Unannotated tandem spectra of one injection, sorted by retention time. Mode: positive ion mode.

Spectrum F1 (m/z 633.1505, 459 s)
++++, > 70 %: m/z 633.1496
+, ≤ 10 %: m/z 357.0660 / 333.1183 / 355.0713 / 356.0660 / 223.0623 / 301.0652 / 331.1029 / 285.0082 / 166.0897 / 345.1159 / 334.1172 / 224.0665 / 269.0009 / 227.0430 / 361.0263 / 144.0776 / 266.9952 / 299.0674 / 372.1020 / 287.0122 / 373.1039 / 207.0337 / 281.0547 / 133.0844 / 358.0641 / 283.0457 / 360.0284 / 341.0191 / 332.1071 / 343.0190 / 631.4122 / 188.1014 / 631.4839 / 225.0540 / 97.1009

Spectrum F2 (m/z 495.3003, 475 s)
++++, > 70 %: m/z 495.3023
+, ≤ 10 %: m/z 493.2217 / 123.0434

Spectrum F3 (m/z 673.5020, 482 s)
++++, > 70 %: m/z 673.5021
++, 10–30 %: m/z 671.4910
+, ≤ 10 %: m/z 671.7053 / 631.4006 / 671.8767 / 670.5792 / 357.2883 / 144.0786 / 393.2607 / 395.2728 / 660.9640 / 184.8904 / 80.9464

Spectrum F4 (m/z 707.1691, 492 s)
++++, > 70 %: m/z 707.1682
+, ≤ 10 %: m/z 357.0697 / 355.0695 / 184.0730 / 356.0699 / 223.0620 / 704.6292 / 371.0951 / 224.0630 / 358.0694 / 359.0291 / 343.0108 / 281.0499 / 704.5957 / 164.9197 / 361.0314 / 225.0430 / 301.0625 / 285.0152 / 372.0999 / 147.0657 / 431.0869 / 704.8165 / 282.0520 / 207.0329 / 360.0288 / 227.0395 / 705.6255 / 107.0864 / 447.1148 / 694.5740 / 373.1035 / 208.0388 / 414.2927 / 226.0474

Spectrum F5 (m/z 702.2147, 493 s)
++++, > 70 %: m/z 355.0695
+++, 30–70 %: m/z 356.0728 / 223.0638 / 359.0279 / 371.1032 / 281.0512
++, 10–30 %: m/z 285.0104 / 299.0626 / 341.0192 / 429.0882 / 357.0670 / 225.0436 / 149.0446 / 306.2799 / 372.1020 / 73.0474 / 342.0245 / 266.9977 / 360.0283
+, ≤ 10 %: m/z 282.0531 / 445.1189 / 207.0324 / 283.0494 / 300.0645 / 286.0121 / 224.0661 / 301.0580 / 297.0791 / 147.0636 / 430.0895 / 287.0066 / 298.0820 / 167.0569 / 373.0990 / 361.0253 / 307.2816

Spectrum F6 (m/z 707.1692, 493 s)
++++, > 70 %: m/z 707.1687
+, ≤ 10 %: m/z 357.0670 / 355.0692 / 356.0735 / 285.0108 / 344.0143 / 431.0841 / 358.0677 / 73.0479 / 343.0170 / 300.0644 / 301.0566 / 281.0543 / 371.0981 / 225.0560 / 299.0636 / 223.0638 / 342.0196 / 429.0887 / 359.0334 / 149.0499 / 361.0304 / 360.0276 / 287.0103 / 227.0580 / 307.2811 / 286.0102 / 147.0668 / 227.0430 / 705.5197 / 430.0898 / 282.0570 / 704.5157 / 283.0500 / 341.0194 / 151.0425

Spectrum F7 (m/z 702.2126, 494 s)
++++, > 70 %: m/z 355.0703
+++, 30–70 %: m/z 223.0650 / 299.0613
++, 10–30 %: m/z 356.0706 / 429.0872 / 371.1034 / 285.0105 / 359.0279 / 341.0178 / 281.0503 / 357.0691 / 266.9975 / 306.2782 / 225.0423 / 300.0616
+, ≤ 10 %: m/z 360.0262 / 342.0211 / 373.0888 / 372.1020 / 286.0130 / 268.0003 / 343.0189 / 207.0327 / 297.0795 / 445.1236 / 361.0256 / 147.0669 / 149.0435 / 699.6116 / 283.0510 / 240.0941 / 430.0896 / 301.0559 / 184.0755 / 224.0682 / 431.0881

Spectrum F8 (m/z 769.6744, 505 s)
++++, > 70 %: m/z 769.6743
+++, 30–70 %: m/z 179.0016
++, 10–30 %: m/z 488.2821 / 197.0112 / 194.9947 / 213.0057 / 148.0047 / 229.0058 / 599.4596 / 267.0890 / 164.9846
+, ≤ 10 %: m/z 210.9937 / 600.4742 / 214.9837 / 195.9947 / 180.9798 / 739.8095 / 319.2224 / 601.4713 / 190.9037 / 196.9773 / 140.0654 / 767.5243 / 198.0159 / 601.4200 / 301.1531

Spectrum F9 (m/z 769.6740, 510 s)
++++, > 70 %: m/z 769.6716
+++, 30–70 %: m/z 179.0030
++, 10–30 %: m/z 194.9963 / 197.0103 / 213.0067 / 229.0034 / 488.2803 / 599.4644 / 148.0039
+, ≤ 10 %: m/z 435.2794 / 180.9784 / 281.1056 / 196.9745 / 180.9996 / 198.9912 / 214.9858 / 517.3848 / 164.9834 / 180.0003 / 263.0941 / 601.4786 / 267.0948 / 449.2890 / 436.2793 / 211.9927 / 137.0546

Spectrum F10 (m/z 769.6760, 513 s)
++++, > 70 %: m/z 769.6750
+++, 30–70 %: m/z 179.0019
++, 10–30 %: m/z 197.0126 / 194.9955 / 210.9908 / 599.4635 / 213.0070 / 180.9798 / 180.9990 / 488.2771
+, ≤ 10 %: m/z 164.9871 / 435.2731 / 767.5756 / 601.4827 / 180.0031 / 196.9716 / 148.0034 / 281.1096 / 249.0797 / 219.0337 / 449.3007 / 198.9873 / 214.9863 / 229.0022 / 263.0922 / 321.2508 / 203.1811

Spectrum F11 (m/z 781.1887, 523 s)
++++, > 70 %: m/z 781.1880
+, ≤ 10 %: m/z 357.0684 / 355.0717 / 356.0704 / 299.0627 / 281.0515 / 223.0664 / 371.1028 / 359.0281 / 361.0256 / 358.0675 / 431.0881 / 343.0142 / 301.0629 / 224.0636 / 341.0188 / 266.9979 / 283.0479 / 300.0629 / 372.1002 / 373.0980 / 342.0202 / 430.0898 / 502.2575 / 287.0096 / 360.0284 / 282.0526 / 73.0478 / 285.0064 / 359.0663 / 374.1017 / 297.0827 / 286.0117 / 149.0459 / 225.0507 / 268.9973

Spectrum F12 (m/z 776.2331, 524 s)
++++, > 70 %: m/z 355.0698
+++, 30–70 %: m/z 371.1013 / 356.0708 / 223.0647
++, 10–30 %: m/z 299.0623 / 281.0520 / 359.0277 / 429.0906 / 341.0189 / 285.0109 / 357.0679 / 297.0844 / 372.1022 / 149.0444
+, ≤ 10 %: m/z 266.9984 / 300.0620 / 373.0973 / 430.0890 / 224.0665 / 358.0670 / 360.0290 / 225.0450 / 415.0389 / 342.0164 / 445.1215 / 267.9993 / 282.0519 / 286.0113 / 147.0666 / 431.0866 / 343.0134 / 301.0616 / 361.0269

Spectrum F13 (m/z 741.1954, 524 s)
++++, > 70 %: m/z 299.0616 / 281.0510
+++, 30–70 %: m/z 341.0190 / 359.0305 / 149.0443 / 415.0374 / 147.0658 / 300.0637 / 221.0832
++, 10–30 %: m/z 355.0698 / 239.0949 / 282.0525 / 225.0413 / 360.0294 / 344.9764 / 167.0544 / 301.0609 / 343.0104 / 416.0355 / 73.0468 / 207.0326 / 429.0888 / 285.0119 / 283.0481 / 356.0678 / 326.9639 / 361.0275 / 342.0187
+, ≤ 10 %: m/z 430.0900 / 417.0385 / 148.0674 / 625.4165 / 266.9983 / 240.0949 / 503.1031 / 150.0445

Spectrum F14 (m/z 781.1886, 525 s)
++++, > 70 %: m/z 781.1883
++, 10–30 %: m/z 355.0727
+, ≤ 10 %: m/z 356.0728 / 357.0710 / 299.0628 / 359.0290 / 223.0639 / 358.0667 / 301.0630 / 281.0517 / 300.0629 / 502.2601 / 429.0908 / 282.0576 / 285.0089 / 361.0292 / 341.0155 / 224.0644 / 286.0115 / 225.0597 / 371.1024 / 359.0649 / 431.0854 / 287.0051 / 73.0484 / 283.0503 / 360.0274 / 486.2597 / 430.0917 / 343.0178 / 148.0032 / 226.0510 / 268.9967 / 503.2636 / 284.0483 / 342.0162

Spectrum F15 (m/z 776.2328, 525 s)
++++, > 70 %: m/z 355.0705
+++, 30–70 %: m/z 281.0522 / 356.0716
++, 10–30 %: m/z 299.0615 / 359.0273 / 429.0920 / 341.0179 / 223.0629 / 357.0683 / 371.1014 / 285.0106 / 360.0319 / 297.0842 / 372.0996 / 342.0193 / 358.0692 / 147.0652 / 300.0667
+, ≤ 10 %: m/z 282.0531 / 207.0329 / 430.0865 / 266.9966 / 343.0165 / 431.0842 / 225.0456 / 149.0478 / 445.1149 / 224.0634 / 167.0591 / 268.9966 / 415.0361 / 373.0952 / 446.1205 / 503.1084 / 447.1125 / 772.6749

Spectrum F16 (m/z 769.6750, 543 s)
++++, > 70 %: m/z 769.6786
+++, 30–70 %: m/z 179.0020
++, 10–30 %: m/z 194.9974 / 197.0118 / 228.9999 / 198.9918 / 281.1072 / 164.9852
+, ≤ 10 %: m/z 488.2797 / 213.0063 / 180.9779 / 214.9876 / 435.2760 / 195.9920 / 249.0810 / 210.9904 / 268.0931 / 603.4417 / 181.0034 / 267.0902 / 182.9996 / 230.0014

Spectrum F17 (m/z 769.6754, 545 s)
++++, > 70 %: m/z 769.6748
+++, 30–70 %: m/z 179.0010
++, 10–30 %: m/z 213.0061 / 194.9976 / 197.0130 / 180.0002 / 195.9980 / 229.0043 / 180.9816
+, ≤ 10 %: m/z 263.0961 / 267.0880 / 199.9894 / 435.2824 / 249.0792 / 210.9915 / 181.0845 / 214.9823 / 488.2867 / 164.9892 / 449.2932 / 147.1163 / 281.1013 / 283.0952

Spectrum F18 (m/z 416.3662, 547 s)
++++, > 70 %: m/z 151.0760
+++, 30–70 %: m/z 416.3649
++, 10–30 %: m/z 152.0807 / 150.0689 / 191.1064
+, ≤ 10 %: m/z 177.0904 / 123.0794 / 137.0599 / 135.0789

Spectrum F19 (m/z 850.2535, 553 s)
++++, > 70 %: m/z 355.0709
+++, 30–70 %: m/z 356.0728 / 371.1029 / 299.0614
++, 10–30 %: m/z 357.0685 / 429.0898 / 223.0641 / 341.0176 / 281.0519 / 359.0284 / 285.0081 / 445.1207 / 373.0961 / 430.0891 / 267.0016 / 372.1018
+, ≤ 10 %: m/z 431.0877 / 360.0325 / 415.0375 / 297.0848 / 225.0454 / 282.0517 / 342.0265 / 300.0626 / 361.0266 / 73.0482 / 149.0465 / 283.0497 / 446.1239 / 224.0607 / 221.0834

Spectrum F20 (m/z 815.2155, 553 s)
++++, > 70 %: m/z 355.0716
+++, 30–70 %: m/z 299.0606 / 221.0848 / 281.0525 / 356.0716
++, 10–30 %: m/z 359.0306 / 357.0681 / 239.0969 / 341.0181 / 225.0453 / 149.0460 / 415.0439 / 285.0108 / 300.0641 / 167.0552 / 267.0010 / 240.0999 / 147.0641
+, ≤ 10 %: m/z 344.9774 / 360.0342 / 286.0149 / 503.1100 / 150.0475 / 416.0415 / 301.0609 / 223.0841 / 400.9875 / 282.0545 / 73.0469 / 373.0840 / 343.0223 / 361.0347 / 358.0718 / 430.0873 / 165.0804 / 342.0232

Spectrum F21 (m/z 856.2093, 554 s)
++++, > 70 %: m/z 856.2112
+++, 30–70 %: m/z 357.0683
++, 10–30 %: m/z 355.0733 / 356.0758 / 224.0670 / 300.0597 / 297.0816 / 287.0096
+, ≤ 10 %: m/z 373.1016 / 299.0613 / 431.0884 / 281.0539 / 359.0293 / 371.0963 / 285.0086 / 302.0648 / 117.0933 / 361.0351 / 358.0668 / 267.0012 / 301.0572 / 342.0190

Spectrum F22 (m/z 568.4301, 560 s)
++++, > 70 %: m/z 282.2809 / 310.3127
+++, 30–70 %: m/z 311.3162
++, 10–30 %: m/z 283.2837 / 327.3367 / 299.3075 / 109.1010 / 309.3263
+, ≤ 10 %: m/z 565.5674 / 145.1022 / 281.2955 / 566.6167 / 147.1186 / 284.2931 / 209.1338 / 175.1499 / 181.0826

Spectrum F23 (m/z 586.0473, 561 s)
++++, > 70 %: m/z 558.0181
++, 10–30 %: m/z 586.0510 / 475.9910 / 559.0338 / 455.9926
+, ≤ 10 %: m/z 393.9660 / 264.2661 / 413.9793 / 584.5439 / 109.1019 / 97.1030

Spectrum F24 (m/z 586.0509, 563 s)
++++, > 70 %: m/z 558.0180
+++, 30–70 %: m/z 586.0513
++, 10–30 %: m/z 559.0203
+, ≤ 10 %: m/z 393.9715 / 455.9877 / 475.9978 / 247.2407 / 265.2549 / 349.9653 / 583.2845

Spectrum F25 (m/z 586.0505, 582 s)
++++, > 70 %: m/z 558.0181
+++, 30–70 %: m/z 586.0509
++, 10–30 %: m/z 475.9964 / 559.0225
+, ≤ 10 %: m/z 455.9896 / 413.9876 / 209.0835 / 331.9544 / 281.2924 / 329.9547

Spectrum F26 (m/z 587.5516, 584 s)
++++, > 70 %: m/z 587.5513
++, 10–30 %: m/z 558.0176
+, ≤ 10 %: m/z 586.0489 / 475.9936 / 585.4536 / 393.9713 / 559.0135 / 585.0643 / 413.9840 / 331.9567 / 125.9907 / 455.9923 / 560.0215

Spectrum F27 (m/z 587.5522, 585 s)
++++, > 70 %: m/z 587.5520
++, 10–30 %: m/z 558.0204
+, ≤ 10 %: m/z 585.4524 / 586.0466 / 475.9973 / 455.9894 / 413.9811 / 559.0238 / 393.9701 / 391.9815 / 529.3967 / 308.2964 / 585.0545 / 264.2695 / 280.2657

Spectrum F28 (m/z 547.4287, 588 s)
++++, > 70 %: m/z 545.4049 / 494.0070
+++, 30–70 %: m/z 545.4988 / 282.2786 / 264.2690 / 544.5513
++, 10–30 %: m/z 545.3589 / 545.5485 / 179.0020 / 197.1298 / 123.0442 / 298.3473

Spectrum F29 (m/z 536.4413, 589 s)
++++, > 70 %: m/z 282.2806
++, 10–30 %: m/z 283.2845 / 299.3075 / 281.2955
+, ≤ 10 %: m/z 318.7953 / 336.8004 / 143.0853 / 444.3794 / 211.1485 / 119.0839 / 408.7965 / 159.1184 / 426.7986 / 187.1513

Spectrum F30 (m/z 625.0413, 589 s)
++++, > 70 %: m/z 622.0317
++, 10–30 %: m/z 623.0344 / 540.0085
+, ≤ 10 %: m/z 477.9917

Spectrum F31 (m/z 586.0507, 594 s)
++++, > 70 %: m/z 558.0182
+++, 30–70 %: m/z 586.0505
++, 10–30 %: m/z 475.9958 / 559.0273
+, ≤ 10 %: m/z 455.9899 / 584.4811 / 494.0038 / 311.1446 / 331.0164 / 393.9771 / 109.1030

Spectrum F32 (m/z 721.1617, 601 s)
++++, > 70 %: m/z 704.7999 / 696.1940 / 704.9980 / 695.9938
+++, 30–70 %: m/z 705.2010 / 678.3830 / 704.5984 / 678.5839 / 696.3940 / 721.1583 / 678.7819 / 678.1832 / 705.3991 / 695.7943
++, 10–30 %: m/z 226.9538 / 678.9849 / 696.5972 / 669.5779 / 686.7228 / 708.7352 / 669.7797 / 651.9684 / 701.2278 / 686.8871 / 669.3745 / 679.3823 / 708.5631 / 686.5533 / 701.5647 / 701.3984 / 679.1915 / 686.3875 / 651.7672 / 696.7942 / 708.4052 / 705.5978
